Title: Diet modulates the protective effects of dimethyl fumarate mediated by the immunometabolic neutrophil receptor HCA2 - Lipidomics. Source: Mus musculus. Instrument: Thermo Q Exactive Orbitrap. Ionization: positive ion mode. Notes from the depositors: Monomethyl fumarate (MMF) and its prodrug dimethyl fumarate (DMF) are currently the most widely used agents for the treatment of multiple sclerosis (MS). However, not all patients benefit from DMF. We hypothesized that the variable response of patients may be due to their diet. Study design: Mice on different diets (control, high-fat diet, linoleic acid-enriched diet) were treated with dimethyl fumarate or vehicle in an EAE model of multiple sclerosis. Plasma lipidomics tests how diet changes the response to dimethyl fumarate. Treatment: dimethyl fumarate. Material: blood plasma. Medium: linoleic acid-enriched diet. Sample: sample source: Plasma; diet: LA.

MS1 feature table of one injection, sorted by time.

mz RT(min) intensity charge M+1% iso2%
727.620 16.33 2.8e5 - - -
773.550 16.33 2.8e5 - - -
338.340 16.33 2.7e5 - - -
855.470 16.33 2.6e5 - - -
882.489 16.33 2.5e5 - - -
1512.944 16.33 2.4e5 - - -
1323.979 16.33 2.1e5 - - -
878.698 16.37 5.1e6 1 52 12
411.345 16.37 4.7e6 1 30 -
1242.076 16.37 1.0e6 1 93 48
1148.825 16.37 3.9e5 1 85 -
947.501 16.37 3.4e5 - - -
798.637 16.37 2.7e5 - - -
645.615 16.37 2.5e5 - - -
950.474 16.37 2.5e5 - - -
563.538 16.37 2.2e5 - - -
1326.099 16.42 6.1e6 1 92 42
1216.064 16.42 2.6e6 1 72 37
808.620 16.42 1.5e6 1 56 -
576.534 16.42 1.0e6 - - -
603.531 16.42 8.4e5 1 43 -
980.278 16.42 6.9e5 1 85 -
900.679 16.42 4.2e5 1 62 -
830.602 16.42 3.8e5 - - -
983.276 16.42 3.3e5 - - -
537.523 16.42 2.9e5 - - -
802.666 16.47 1.2e7 1 54 14
682.597 16.47 8.7e6 1 47 -
465.393 16.47 1.5e6 1 30 -
824.646 16.47 1.3e6 - - -
493.424 16.47 8.4e5 1 37 -
974.750 16.47 4.1e5 1 85 -
680.654 16.47 2.5e5 1 49 -
687.553 16.50 9.5e6 1 45 12
1318.233 16.50 5.5e6 1 93 46
1335.175 16.50 3.7e6 1 95 46
841.716 16.50 3.1e6 1 50 15
612.608 16.50 3.0e6 1 48 13
686.584 16.50 1.0e6 1 41 -
703.527 16.50 9.5e5 1 37 -
1225.138 16.50 5.7e5 - - -
863.697 16.50 5.2e5 1 55 -
1197.847 16.50 4.6e5 1 59 52
707.678 16.50 4.5e5 1 56 -
706.682 16.50 4.1e5 - - -
836.654 16.50 3.8e5 - - -
264.268 16.50 3.6e5 - - -
892.636 16.50 2.9e5 1 47 -
1023.759 16.50 2.4e5 - - -
760.621 16.56 4.6e6 1 48 13
850.671 16.56 1.6e6 1 49 -
803.701 16.56 1.4e6 1 53 18
619.602 16.56 1.4e6 1 52 14
495.441 16.56 1.4e6 1 34 -
577.516 16.56 1.4e6 1 36 -
782.604 16.56 1.2e6 1 49 -
521.457 16.56 1.2e6 1 28 -
856.676 16.56 1.1e6 1 63 23
804.586 16.56 9.0e5 1 48 -
810.682 16.56 7.4e5 - - -
1398.172 16.56 5.2e5 - - -
872.573 16.56 3.6e5 - - -
383.315 16.56 3.1e5 - - -
940.560 16.56 3.1e5 - - -
749.548 16.60 3.6e6 1 53 -
853.687 16.60 2.0e6 1 79 -
744.592 16.60 1.7e6 1 56 -
727.566 16.60 1.6e6 1 60 -
825.682 16.60 3.6e5 - - -
713.569 16.64 8.6e6 1 49 13
676.621 16.64 4.2e6 1 45 11
1361.192 16.64 1.0e6 1 79 -
729.543 16.64 9.8e5 1 48 -
636.628 16.64 5.9e5 - - -
1352.117 16.64 4.1e5 1 88 -
644.595 16.69 1.1e7 1 44 11
604.602 16.69 7.3e6 1 45 10
708.614 16.69 6.7e6 1 51 13
654.640 16.69 4.4e6 1 47 12
622.613 16.69 3.4e6 1 51 -
870.694 16.69 3.4e6 1 52 16
1491.314 16.69 1.6e6 1 101 48
519.440 16.69 1.2e6 1 40 -
810.639 16.69 9.4e5 1 67 -
586.591 16.69 8.6e5 1 43 -
491.409 16.69 8.6e5 - - -
1485.303 16.69 8.3e5 1 86 -
918.695 16.69 8.3e5 - - -
874.667 16.69 7.3e5 1 62 -
892.676 16.69 6.4e5 1 62 -
772.658 16.69 3.2e5 1 63 -
781.557 16.69 2.7e5 - - -
758.630 16.69 2.4e5 - - -
847.727 16.69 2.2e5 - - -
1652.374 16.73 8.3e6 1 104 56
973.657 16.73 3.8e6 1 56 20
1459.288 16.73 3.5e6 1 97 47
1630.392 16.73 2.8e6 1 107 63
818.663 16.73 1.9e6 1 55 -
853.654 16.73 1.7e6 1 53 21
1245.028 16.73 1.6e6 2 142 -
838.183 16.73 1.5e6 - - -
919.687 16.73 1.3e6 - - -
1720.360 16.73 1.2e6 1 102 -
1279.024 16.73 1.1e6 2 135 -
895.640 16.73 1.1e6 1 45 47
778.608 16.73 9.8e5 1 33 -
1528.264 16.73 7.9e5 1 85 -
906.172 16.73 7.0e5 - - -
872.176 16.73 6.9e5 - - -
1347.511 16.73 6.4e5 2 123 -
990.647 16.73 5.8e5 1 56 33
840.644 16.73 5.2e5 1 38 -
874.748 16.73 5.0e5 - - -
920.708 16.73 4.8e5 1 86 -
974.158 16.73 4.3e5 - - -
1415.500 16.73 4.0e5 - - -
1024.771 16.73 3.9e5 - - -
1381.002 16.73 3.9e5 - - -
1031.614 16.73 3.7e5 1 56 48
1099.603 16.73 3.3e5 1 54 52
939.660 16.73 2.8e5 2 133 -
899.651 16.73 2.8e5 - - -
1194.608 16.73 2.4e5 1 45 -
763.585 16.73 2.4e5 - - -
844.678 16.79 4.3e6 1 54 18
1041.645 16.79 2.6e6 1 55 16
829.686 16.79 1.8e6 1 29 -
1109.633 16.79 1.6e6 1 60 18
922.659 16.79 1.4e6 1 51 14
866.661 16.79 9.8e5 1 48 -
1177.620 16.79 9.3e5 1 50 26
987.674 16.79 7.2e5 1 61 -
1055.661 16.79 7.2e5 1 56 -
1123.651 16.79 6.0e5 1 86 -
963.628 16.79 5.2e5 1 70 34
1058.632 16.79 4.1e5 1 48 -
1245.607 16.79 3.7e5 1 54 -
904.714 16.79 3.7e5 - - -
1191.636 16.79 3.5e5 1 68 -
798.693 16.79 2.7e5 - - -
832.582 16.79 2.6e5 1 49 -
1173.844 16.79 2.5e5 - - -
1126.623 16.79 2.4e5 1 68 -
1008.154 16.79 2.3e5 2 68 -
1048.795 16.83 4.9e5 1 54 25
998.756 16.83 4.5e5 1 69 -
934.648 16.83 2.9e5 1 73 -
1649.374 16.87 3.6e6 1 100 56
1717.360 16.87 2.4e5 1 125 -
632.634 16.91 7.2e6 1 49 11
1647.374 16.91 1.6e6 - - -
614.624 16.91 1.0e6 1 45 -
902.666 16.91 9.2e5 1 57 15
1038.643 16.91 5.4e5 1 56 -
1106.631 16.91 2.8e5 1 64 -
970.653 16.91 2.5e5 1 52 -
866.705 16.95 2.6e5 1 67 -
1174.619 16.95 2.3e5 - - -
753.580 16.95 2.2e5 1 54 -
672.628 16.97 3.4e6 1 45 11
675.554 16.97 2.8e6 1 48 11
650.645 16.97 2.6e6 1 49 11
630.619 16.97 6.6e5 - - -
671.610 16.97 5.8e5 - - -
916.679 16.97 5.6e5 1 50 -
648.630 16.97 3.1e5 1 45 -
691.530 16.97 2.7e5 1 41 -
903.286 16.97 2.5e5 1 89 95
453.394 16.97 2.2e5 1 35 -
894.696 17.01 3.4e6 1 57 24
739.586 17.01 2.4e6 1 49 13
734.631 17.01 1.5e6 1 51 13
517.426 17.01 2.7e5 1 35 -
755.560 17.01 2.7e5 1 57 22
789.602 17.06 6.3e6 1 56 16
784.648 17.06 5.4e6 1 53 14
1000.776 17.06 4.4e5 1 63 26
567.442 17.06 2.5e5 1 48 -
805.577 17.10 1.0e6 1 67 -
701.572 17.10 4.7e5 1 46 19
767.621 17.10 3.4e5 1 57 -
696.616 17.10 3.2e5 1 45 -
624.631 17.12 1.4e6 1 43 9
606.620 17.12 3.3e5 1 43 -
646.613 17.17 2.0e6 1 42 -
684.629 17.17 7.9e5 1 50 -
1055.303 17.17 4.9e5 1 89 49
1054.301 17.17 4.5e5 - - -
644.636 17.17 3.4e5 1 42 -
1024.799 17.17 2.6e5 1 66 27
870.697 17.25 3.8e6 1 57 17
747.631 17.25 2.4e6 1 54 15
769.613 17.25 2.2e6 1 58 17
785.589 17.25 6.8e5 - - -
729.581 17.25 5.8e5 1 49 21
477.337 17.25 5.1e5 1 35 -
892.679 17.25 4.2e5 1 56 -
485.400 17.25 4.2e5 1 36 -
819.725 17.25 3.2e5 1 18 -
